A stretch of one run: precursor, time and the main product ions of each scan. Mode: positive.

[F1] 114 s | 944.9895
96.8846(388) / 223.1160(394) / 266.9889(381) / 301.1618(401) / 427.1148(313) / 628.7136(299) / 809.2079(292) / 912.9959(354) / 943.2578(306) / 944.9899(1000)

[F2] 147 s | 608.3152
101.0363(174) / 157.0805(206) / 226.0986(200) / 349.1444(131) / 355.1695(156) / 478.7265(128) / 513.7683(139) / 528.1334(131) / 600.8319(152) / 608.3184(1000)

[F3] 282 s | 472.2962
110.9406(74) / 148.0900(73) / 315.1409(67) / 339.1350(67) / 355.1952(92) / 416.2878(99) / 454.2807(159) / 454.3211(116) / 455.2891(108) / 472.2974(1000)

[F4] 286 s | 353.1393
91.0177(139) / 144.0139(210) / 151.9746(131) / 168.0178(145) / 172.0165(784) / 177.0745(143) / 184.1012(137) / 190.0273(1000) / 219.1100(135) / 335.1266(131)

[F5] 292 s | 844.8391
86.0586(185) / 110.0368(143) / 120.0463(219) / 129.0711(147) / 215.1184(1000) / 231.0469(133) / 237.1065(94) / 362.0977(107) / 443.0829(106) / 562.4199(98)

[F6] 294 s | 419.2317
112.0431(159) / 133.0295(124) / 134.9768(118) / 173.0915(116) / 198.0662(140) / 202.9790(105) / 334.9018(162) / 355.2892(122) / 417.2745(155) / 419.2332(1000)

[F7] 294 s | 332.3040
88.0395(158) / 105.0014(495) / 138.8599(143) / 149.0318(482) / 150.0419(143) / 270.2635(1000) / 271.2743(284) / 314.2912(243) / 315.2952(198) / 332.3018(812)

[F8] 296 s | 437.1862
119.0294(86) / 134.0773(75) / 166.0110(83) / 184.0607(90) / 289.2816(78) / 324.0939(80) / 337.0845(117) / 399.2082(81) / 409.2242(85) / 437.1872(1000)

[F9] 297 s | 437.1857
110.0377(111) / 112.1441(83) / 121.0709(75) / 134.9698(141) / 184.0715(75) / 270.9862(74) / 299.8692(72) / 303.1070(134) / 337.0942(73) / 437.1834(1000)

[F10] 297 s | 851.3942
118.0530(84) / 367.1225(89) / 429.2743(86) / 437.1234(94) / 437.1870(1000) / 438.1853(478) / 439.2035(102) / 620.9713(107) / 641.2818(83) / 848.3436(112)

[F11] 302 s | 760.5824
120.0534(138) / 154.1047(85) / 157.1058(92) / 183.0909(95) / 184.0495(1000) / 283.1244(89) / 293.1560(87) / 437.1850(155) / 758.5652(216) / 760.5784(297)

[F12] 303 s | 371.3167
90.0148(52) / 95.0518(126) / 123.0878(55) / 156.9115(52) / 183.1179(50) / 261.0385(60) / 268.2478(1000) / 268.2995(62) / 269.2477(192) / 293.0813(57)

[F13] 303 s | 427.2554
99.0061(136) / 119.0549(263) / 133.0350(205) / 136.0114(205) / 149.1081(123) / 254.2330(160) / 285.2269(1000) / 286.2294(190) / 287.9881(121) / 322.6747(149)

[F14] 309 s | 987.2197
88.0015(143) / 233.1247(210) / 358.1623(1000) / 359.1661(246) / 428.1994(139) / 437.1836(306) / 437.2274(145) / 438.1865(200) / 574.2780(258) / 575.2587(202)

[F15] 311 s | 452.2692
86.0572(279) / 104.0724(271) / 123.0863(281) / 124.9678(225) / 129.0733(138) / 194.1487(136) / 240.0807(128) / 280.2495(277) / 311.2455(1000) / 312.2471(357)

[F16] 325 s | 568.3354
104.0733(258) / 124.9666(97) / 136.8311(45) / 146.9535(71) / 184.0513(1000) / 185.0556(115) / 240.1189(54) / 507.2409(133) / 508.2507(51) / 568.3383(88)

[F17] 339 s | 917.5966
266.2688(44) / 339.2771(435) / 340.2792(125) / 420.2777(58) / 438.2906(586) / 439.2917(112) / 462.2917(238) / 463.2922(86) / 480.3025(1000) / 481.3042(262)

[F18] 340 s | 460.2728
98.9546(78) / 120.9330(112) / 163.9855(88) / 176.9703(472) / 338.2642(80) / 399.2182(86) / 417.2292(1000) / 418.2292(178) / 419.2459(100) / 460.2754(162)

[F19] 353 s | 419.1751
104.0309(123) / 133.0348(182) / 136.0531(114) / 177.0636(211) / 184.0472(106) / 195.0751(125) / 270.2661(171) / 278.1245(114) / 285.0978(138) / 419.1722(1000)

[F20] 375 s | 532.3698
104.0742(292) / 146.9588(210) / 147.0901(146) / 270.2607(439) / 270.3134(157) / 471.2762(329) / 472.2779(192) / 473.2934(1000) / 474.2941(155) / 530.5391(166)

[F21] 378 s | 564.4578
104.0783(113) / 150.9860(117) / 209.0617(136) / 265.9762(113) / 270.2636(887) / 271.2654(231) / 296.2619(110) / 321.1900(399) / 561.5027(171) / 564.4561(1000)

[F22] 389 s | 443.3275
84.9924(87) / 151.0739(91) / 171.1151(430) / 174.1237(97) / 201.1476(89) / 298.2953(233) / 299.3031(181) / 311.2805(136) / 351.1531(89) / 443.3257(1000)

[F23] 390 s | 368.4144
91.0167(92) / 105.0362(143) / 109.9127(91) / 119.0566(101) / 133.0388(86) / 135.1063(86) / 157.0337(92) / 225.1073(106) / 324.3121(165) / 368.4155(1000)

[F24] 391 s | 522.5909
86.0592(55) / 100.0418(55) / 104.0729(187) / 124.9729(54) / 172.0964(56) / 184.0510(271) / 283.2476(87) / 326.2632(55) / 452.9083(57) / 522.5914(1000)

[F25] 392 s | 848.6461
146.9541(135) / 184.0517(1000) / 787.5586(107) / 789.5803(69) / 790.5677(105) / 793.5947(74) / 844.5941(96) / 845.6073(111) / 846.6319(97) / 848.6368(275)

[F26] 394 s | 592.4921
133.0708(99) / 184.0495(111) / 298.2985(899) / 299.3022(141) / 321.1933(253) / 589.4241(416) / 589.5140(139) / 590.4329(517) / 590.5100(95) / 592.4894(1000)

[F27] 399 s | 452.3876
79.0175(545) / 89.0212(925) / 133.0576(1000) / 159.0983(515) / 177.0908(545) / 239.1337(806) / 245.1032(522) / 261.1218(559) / 326.9669(530) / 337.3325(515)

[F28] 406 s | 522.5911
184.0500(44) / 191.1600(37) / 234.1417(40) / 270.2637(51) / 270.3038(65) / 348.3516(43) / 349.3558(115) / 366.3761(40) / 520.5749(124) / 522.5911(1000)

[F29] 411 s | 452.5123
85.0639(122) / 114.0941(143) / 140.1210(127) / 184.0958(141) / 187.0135(245) / 196.0706(127) / 228.2524(125) / 320.1798(125) / 436.4753(209) / 452.5114(1000)

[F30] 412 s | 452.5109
187.0130(440) / 198.0997(87) / 228.2265(99) / 228.2490(125) / 242.2616(176) / 256.2822(96) / 257.2554(89) / 266.7191(87) / 404.9203(82) / 452.5091(1000)

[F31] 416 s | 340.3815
85.0015(93) / 97.0843(83) / 99.0813(78) / 123.9076(61) / 143.0762(76) / 168.0952(72) / 186.0785(73) / 296.1661(93) / 319.0744(81) / 340.3823(1000)

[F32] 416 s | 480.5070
103.0576(65) / 116.0737(58) / 215.2280(66) / 228.2134(74) / 254.1052(66) / 256.2477(173) / 267.1219(59) / 284.2848(87) / 478.5263(77) / 480.5094(1000)

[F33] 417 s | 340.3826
95.0474(124) / 105.0352(102) / 133.0730(104) / 162.0993(121) / 169.0528(104) / 296.1304(120) / 297.1378(151) / 314.2241(102) / 324.3080(108) / 340.3815(1000)

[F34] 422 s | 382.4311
100.0397(82) / 109.0719(143) / 158.1618(106) / 237.8833(86) / 291.1478(82) / 324.3135(160) / 364.3509(77) / 366.2659(82) / 377.6569(87) / 382.4312(1000)

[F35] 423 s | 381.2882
109.0687(1000) / 128.1151(500) / 130.9711(589) / 161.0455(564) / 173.0706(500) / 242.2637(516) / 243.2705(460) / 296.1319(508) / 312.3277(532) / 337.1613(541)

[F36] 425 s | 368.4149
107.0523(95) / 112.0851(100) / 119.0589(114) / 210.0732(109) / 216.2384(98) / 239.1514(98) / 245.0816(124) / 251.0719(104) / 335.1201(103) / 368.4157(1000)

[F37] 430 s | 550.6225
180.0714(56) / 220.1559(55) / 266.2710(55) / 298.3315(58) / 491.3303(59) / 528.4570(69) / 547.3878(56) / 548.4520(56) / 548.6087(62) / 550.6226(1000)

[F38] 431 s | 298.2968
102.0567(105) / 116.0758(107) / 117.0785(138) / 123.0437(129) / 145.0881(97) / 188.0009(97) / 254.2573(127) / 284.2821(94) / 296.1390(101) / 298.2964(1000)

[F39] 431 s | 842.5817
146.9542(310) / 178.0981(317) / 184.0497(630) / 235.0776(273) / 279.0684(435) / 297.0843(1000) / 364.1652(279) / 781.5233(291) / 782.5612(286) / 842.5803(773)

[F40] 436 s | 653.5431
192.1176(79) / 207.0462(189) / 225.0576(1000) / 226.0582(74) / 243.0681(118) / 264.1084(442) / 264.1425(81) / 265.1105(85) / 282.1163(136) / 337.1885(76)

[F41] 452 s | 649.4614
184.0458(174) / 213.0556(1000) / 214.0608(186) / 251.0412(188) / 264.2527(557) / 265.2534(191) / 535.3138(274) / 589.4397(242) / 647.4459(743) / 649.4592(833)

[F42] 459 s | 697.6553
184.0515(263) / 252.2484(91) / 279.2545(113) / 337.2592(140) / 338.2636(70) / 360.3131(1000) / 361.3164(278) / 362.3155(75) / 514.4615(75) / 515.4606(68)

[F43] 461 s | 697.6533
184.0507(1000) / 264.2527(214) / 335.9030(83) / 337.2620(416) / 339.2738(132) / 360.3115(410) / 361.3158(354) / 364.2499(102) / 559.5025(114) / 638.4576(92)

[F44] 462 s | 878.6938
146.9518(129) / 184.0509(1000) / 186.0622(133) / 283.9838(134) / 305.9707(119) / 601.5157(198) / 603.5280(161) / 809.5790(125) / 876.6757(141) / 878.7026(151)

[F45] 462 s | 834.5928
124.9733(99) / 184.0513(1000) / 185.0532(157) / 494.5565(157) / 650.5101(107) / 651.5192(169) / 771.5361(102) / 831.5797(95) / 832.5745(114) / 834.5970(112)

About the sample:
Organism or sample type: Homo sapiens
Acquired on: maXis
Preparation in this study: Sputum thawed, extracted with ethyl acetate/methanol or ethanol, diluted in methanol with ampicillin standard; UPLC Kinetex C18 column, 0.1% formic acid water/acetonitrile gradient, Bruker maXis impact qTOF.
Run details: method: C18 reversed-phase, positive ESI, maXis qTOF; material: sputum
Title: Cross Sectional CF Sputum Samples
Tags: cystic fibrosis, sputum
